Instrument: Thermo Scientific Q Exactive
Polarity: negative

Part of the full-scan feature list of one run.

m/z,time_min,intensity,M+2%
242.122,2.49,1.0e7,4
253.123,2.49,9.8e6,-
244.137,2.49,8.6e6,5
213.186,2.49,1.4e6,-
199.170,2.51,4.3e6,-
240.106,2.52,1.8e6,-
269.212,2.53,2.0e6,4
230.122,2.54,8.7e5,-
296.616,2.55,3.5e6,-
185.154,2.56,1.1e6,-
695.311,2.56,3.4e6,10
299.259,2.58,1.8e6,-
462.254,2.58,1.3e6,-
461.248,2.60,6.0e6,-
171.139,2.60,4.3e6,-
923.503,2.60,2.1e6,-
233.154,2.60,1.8e6,-
216.106,2.60,1.5e6,-
155.107,2.61,1.6e6,-
138.019,2.61,9.9e5,-
924.506,2.62,1.0e6,-
417.231,2.62,1.1e6,-
165.040,2.63,1.1e7,-
149.009,2.63,1.8e6,-
166.040,2.64,1.2e6,-
271.227,2.64,1.4e6,-
365.117,2.64,1.1e6,-
283.079,2.64,9.3e5,-
157.123,2.65,1.1e7,-
343.170,2.65,1.1e7,-
205.159,2.65,7.1e6,-
159.029,2.65,1.2e6,-
202.090,2.67,1.5e7,5
329.154,2.67,1.8e6,-
297.047,2.67,1.6e6,-
91.022,2.67,1.6e6,-
313.078,2.67,1.1e7,-
314.077,2.67,2.1e6,-
315.075,2.68,1.4e6,-
200.075,2.68,1.3e6,-
189.004,2.68,1.1e6,-
416.021,2.69,4.9e6,-
300.987,2.69,3.9e6,5
560.398,2.69,1.1e6,-
486.227,2.70,1.3e6,-
371.065,2.70,9.5e5,20
445.352,2.71,2.5e6,-
359.165,2.71,9.9e5,-
405.207,2.71,8.3e5,-
459.332,2.71,9.7e5,-
417.321,2.72,2.9e8,4
434.265,2.72,1.4e7,4
512.267,2.72,1.2e7,3
374.244,2.72,1.1e7,-
101.024,2.72,8.2e6,-
403.305,2.72,3.7e6,-
143.107,2.72,2.9e6,-
417.047,2.72,2.3e6,-
126.905,2.72,2.3e6,-
417.602,2.72,1.3e6,-
389.043,2.72,2.8e6,-
437.226,2.72,2.1e6,90
381.192,2.72,8.4e5,-
555.272,2.73,1.6e7,5
554.314,2.73,1.6e6,-
529.255,2.73,1.6e6,-
240.058,2.73,1.6e6,-
510.290,2.73,1.3e6,-
110.975,2.73,6.0e7,-
95.952,2.73,4.8e6,-
223.028,2.73,4.7e6,-
248.023,2.73,3.6e6,-
112.971,2.73,2.8e6,-
511.304,2.73,2.5e6,-
531.272,2.73,2.3e6,-
375.248,2.73,2.3e6,-
498.289,2.73,1.9e6,-
484.275,2.73,9.5e5,-
239.059,2.74,1.2e7,10
126.905,2.74,2.6e6,-
507.271,2.75,1.7e7,-
483.272,2.75,3.4e6,-
509.288,2.75,3.2e6,-
179.034,2.75,1.8e6,-
325.183,2.75,1.4e6,-
311.168,2.75,1.3e6,-
437.289,2.75,1.1e6,-
357.301,2.75,1.1e6,-
532.366,2.75,1.0e6,-
336.159,2.75,9.6e5,-
389.538,2.75,5.1e6,3
420.296,2.75,1.4e6,-
112.955,2.75,1.0e6,-
415.306,2.75,1.0e6,-
461.290,2.75,9.8e5,-
116.928,2.75,9.6e5,-
246.991,2.75,9.3e5,-
404.310,2.75,8.5e5,-
231.992,2.75,8.3e5,-
283.264,2.76,3.3e7,-
393.277,2.76,1.1e7,34
216.981,2.76,2.7e6,-
413.290,2.76,1.6e6,-
389.290,2.76,7.3e8,-
255.232,2.76,5.7e7,1
248.997,2.76,1.3e7,5
296.616,2.76,3.8e6,-
115.920,2.76,9.6e5,-
89.024,2.76,8.8e5,-
80.916,2.77,8.5e6,-
110.938,2.77,8.3e5,-
78.918,2.77,7.2e6,-
389.043,2.77,5.8e6,-
375.275,2.77,5.5e6,-
417.047,2.77,1.6e6,-
329.269,2.77,1.6e6,-
391.296,2.78,2.6e7,-
365.246,2.78,1.7e7,31
667.531,2.78,2.2e6,10
695.563,2.78,1.5e6,14
409.195,2.78,1.8e6,104
392.265,2.78,1.5e6,-
390.535,2.78,1.0e6,-
371.280,2.78,1.0e6,-
89.024,2.78,8.0e5,-
376.280,2.79,1.1e6,-
126.905,2.79,2.4e6,-
111.012,2.79,8.4e5,-
121.029,2.80,1.1e7,-
431.300,2.80,7.6e6,-
451.305,2.80,1.6e6,-
297.243,2.80,1.4e6,-
389.046,2.81,4.5e6,4
329.190,2.81,3.3e6,-
417.050,2.81,1.0e6,-
361.259,2.81,2.9e7,3
389.528,2.81,2.3e6,-
413.196,2.81,1.6e6,-
467.154,2.81,9.6e5,-
94.980,2.82,1.9e6,-
119.017,2.82,1.5e6,-
155.001,2.82,1.4e6,-
279.123,2.82,1.1e6,-
449.173,2.82,9.4e5,31
389.053,2.82,2.2e6,-
227.201,2.82,1.4e6,-
473.217,2.83,2.9e7,6
263.628,2.83,3.7e6,-
528.262,2.83,2.7e6,-
126.905,2.83,2.4e6,-
333.228,2.83,1.0e6,13
403.269,2.83,1.0e6,-
433.316,2.86,4.4e6,4
300.987,2.86,1.5e6,-
264.129,2.86,1.1e6,-
445.199,2.86,1.5e6,10
512.267,2.88,9.5e6,-
87.008,2.88,7.0e6,-
516.290,2.88,1.5e6,-
516.278,2.88,9.8e5,-
923.503,2.88,9.7e5,26
165.040,2.89,4.0e6,7
90.019,2.89,1.1e6,-
225.062,2.89,2.6e6,6
115.076,2.90,1.6e6,-
514.283,2.90,4.0e7,-
461.248,2.90,2.8e6,-
491.358,2.90,1.0e6,-
158.061,2.93,4.5e6,-
463.327,2.93,4.2e6,5
144.045,2.93,3.8e6,-
885.548,2.93,2.3e6,16
439.282,2.95,1.5e6,28
365.246,2.96,8.1e6,31
393.277,2.96,3.2e6,30
410.200,2.96,1.8e6,-
330.134,2.99,3.7e6,-
242.176,2.99,1.3e6,-
554.346,2.99,1.2e7,5
582.377,2.99,1.2e7,-
602.345,2.99,8.3e6,6
619.288,2.99,6.0e6,10
500.278,2.99,5.4e6,-
599.319,2.99,5.0e6,6
578.345,2.99,3.7e6,-
524.277,2.99,3.2e6,-
626.346,2.99,2.0e6,-
580.361,2.99,1.5e6,-
661.275,2.99,1.5e6,-
524.298,2.99,1.3e6,41
476.278,2.99,1.1e6,-
568.267,2.99,1.1e6,7
331.142,2.99,1.0e6,-
632.300,2.99,9.4e5,-
595.288,2.99,9.1e5,-
481.313,2.99,8.1e5,-
544.267,2.99,8.1e5,-
452.278,3.00,2.8e6,5
480.309,3.01,3.2e6,-
602.304,3.01,1.2e6,-
578.301,3.01,4.6e6,30
556.320,3.02,9.6e5,-
554.301,3.03,2.3e6,-
172.098,3.03,8.3e5,-
558.333,3.04,7.5e6,30
530.301,3.04,7.2e6,32
134.894,3.11,2.0e6,-
197.808,3.13,1.1e6,-
195.810,3.13,8.9e5,-
160.842,3.13,8.6e5,-
162.839,3.13,8.5e5,-
224.067,3.17,8.9e5,-
816.530,3.31,9.2e5,-
71.013,3.32,3.3e6,-
141.017,3.46,9.8e5,-
218.103,3.46,8.0e5,-
85.999,3.48,1.7e6,-
92.928,3.54,8.7e5,-
254.981,3.66,2.1e6,4
158.061,3.85,1.2e7,-
144.045,3.87,1.8e6,-
248.997,4.21,5.5e6,4
329.152,4.21,8.1e5,31
293.175,4.23,2.7e6,-
101.024,4.30,2.6e6,-
157.123,4.30,8.2e5,-
202.090,4.33,1.1e6,5
121.029,4.34,5.6e6,-
241.073,4.35,2.0e6,-
87.009,4.36,3.4e6,1
95.025,4.37,1.0e6,-
514.283,4.39,1.2e6,3
844.563,4.39,8.6e5,41
71.013,4.42,1.3e6,-
816.531,4.44,1.7e6,39
840.575,4.44,8.4e5,16
792.531,4.52,8.8e5,36
204.043,6.69,1.4e6,-
150.056,6.70,1.7e6,-
168.066,6.71,5.4e6,-
293.176,6.97,1.7e6,-
554.345,7.18,1.9e6,9
602.345,7.18,1.1e6,7
530.301,7.19,1.8e7,33
558.332,7.19,1.5e7,32
578.301,7.19,1.0e7,32
554.301,7.19,5.0e6,29
514.283,7.19,4.0e6,6
500.278,7.19,3.4e6,3
619.288,7.19,3.3e6,9
599.319,7.19,2.9e6,7
480.309,7.19,2.6e6,5
602.301,7.19,2.2e6,26
452.278,7.19,2.2e6,-
524.277,7.19,1.9e6,-
556.317,7.19,1.8e6,-
582.377,7.19,1.7e6,7
144.970,7.23,2.0e6,-
72.943,7.23,3.1e6,-
89.969,7.23,2.5e6,-
123.949,7.23,1.2e6,-
125.946,7.23,1.2e6,-
354.986,7.23,9.7e5,-
142.973,7.24,6.2e6,-
140.976,7.24,6.2e6,-
195.976,7.24,5.2e6,-
193.979,7.24,4.1e6,-
70.946,7.24,4.0e6,-
87.972,7.24,3.7e6,-
197.973,7.24,2.6e6,-
301.982,7.24,1.4e6,-
248.979,7.24,1.2e6,-
355.984,7.24,1.0e6,-
462.989,7.24,8.7e5,-
356.983,7.24,1.1e6,-
303.979,7.24,1.1e6,-
330.481,7.24,9.2e5,-
328.484,7.25,1.0e6,-
329.483,7.26,1.2e6,-
124.991,7.35,1.9e6,-
92.928,7.37,1.1e6,-
464.301,7.40,1.0e6,6
190.037,7.42,4.5e6,-
291.075,7.42,8.8e5,34
208.061,7.42,4.4e6,-
216.981,7.42,9.7e5,5
162.839,7.43,1.4e6,-
160.842,7.43,1.4e6,-
219.037,7.44,9.1e6,-
221.034,7.44,3.0e6,-
234.048,7.44,2.3e6,-
258.055,7.44,1.5e6,5
197.807,7.44,1.3e6,51
101.024,7.45,3.6e6,-
226.996,7.45,2.0e6,-
195.810,7.45,1.1e6,-
255.232,7.45,9.6e5,-
224.067,7.45,9.6e5,-
118.041,7.48,1.3e6,-
136.051,7.48,1.1e6,-
122.975,7.49,1.6e6,-
183.060,7.50,1.6e6,-
134.894,7.50,8.2e5,-
98.024,7.50,1.7e6,-
279.038,7.52,7.5e6,32
126.905,7.54,1.5e6,-
302.066,7.58,4.3e6,-
304.063,7.58,1.5e6,-
246.056,7.66,1.1e6,-
144.012,7.73,9.3e6,-
100.022,7.73,8.9e6,-
306.057,7.77,4.4e6,3
243.062,7.77,2.7e6,-
132.012,7.81,3.7e6,-
326.110,7.81,5.2e6,-
134.047,7.81,4.5e6,-
155.001,7.81,2.0e6,-
266.089,7.81,8.8e5,-
329.085,7.87,3.1e6,-
209.949,8.07,1.1e6,-
89.024,8.10,1.7e7,-
92.034,8.10,3.8e6,-
103.040,8.23,1.1e7,-
189.040,8.33,6.7e6,1
151.026,8.40,1.1e6,-
218.103,8.66,6.3e7,-
281.098,8.66,1.4e7,-
437.213,8.66,9.3e6,4
254.080,8.67,3.1e6,33
303.080,8.67,9.0e5,-
303.029,8.67,8.0e5,-
203.082,8.93,1.0e7,-
160.061,8.99,4.1e6,-
130.039,8.99,8.7e5,-
164.140,9.00,8.1e5,-
164.071,9.04,7.9e7,-
147.045,9.04,3.2e6,-
130.039,9.04,1.0e6,-
130.134,9.05,1.0e6,-
146.966,9.09,3.9e6,-
116.035,9.09,1.1e6,-
349.080,9.10,3.3e6,-
201.025,9.13,2.0e6,-
130.134,9.17,1.2e6,-
75.008,9.19,1.0e6,-
185.022,9.20,5.9e6,1
146.045,9.20,4.7e6,-
128.035,9.21,1.0e7,-
187.072,9.21,2.7e6,-
130.133,9.22,1.1e6,-
237.091,9.23,1.9e7,4
360.071,9.23,3.0e6,3
231.098,9.23,2.1e6,-
216.098,9.23,1.9e6,-
173.056,9.23,8.5e5,-
337.044,9.24,9.6e6,3
305.044,9.24,7.1e6,4
200.020,9.24,1.7e6,-
130.039,9.24,1.6e6,-
199.969,9.24,1.1e6,-
196.061,9.24,1.1e6,-
108.029,9.24,8.1e5,-
350.109,9.24,1.6e6,-
165.019,9.24,1.5e6,-
159.029,9.26,2.0e6,-
130.135,9.29,2.1e6,-
116.928,9.31,8.1e5,-
130.039,9.32,3.1e6,-
134.894,9.32,1.6e6,-
207.050,9.33,2.6e6,-
265.082,9.33,8.1e5,-
213.071,9.34,7.9e6,-
210.061,9.35,1.7e6,-
224.023,9.35,1.6e6,-
94.980,9.35,1.7e6,-
212.067,9.35,8.7e5,-
147.045,9.36,1.1e6,-
146.965,9.40,1.1e6,-
130.136,9.44,2.6e6,-
212.090,9.44,1.5e6,-
130.038,9.46,3.1e6,-
130.039,9.48,4.0e6,-
184.025,9.50,8.0e6,-
140.035,9.50,1.4e7,1
96.045,9.50,6.1e6,-
130.134,9.52,4.4e6,-
94.030,9.52,1.3e6,-
130.040,9.54,4.6e6,-
226.075,9.54,1.5e6,-
271.003,9.56,9.9e5,-
261.181,9.56,9.3e5,-
182.009,9.57,1.6e6,-
130.087,9.60,3.5e8,-
119.017,9.60,2.8e6,-
123.963,9.60,1.4e6,-
131.090,9.61,2.4e7,-
130.134,9.63,4.7e6,-
293.175,9.64,1.5e6,-
124.007,9.65,1.5e8,5
249.021,9.65,7.3e6,9
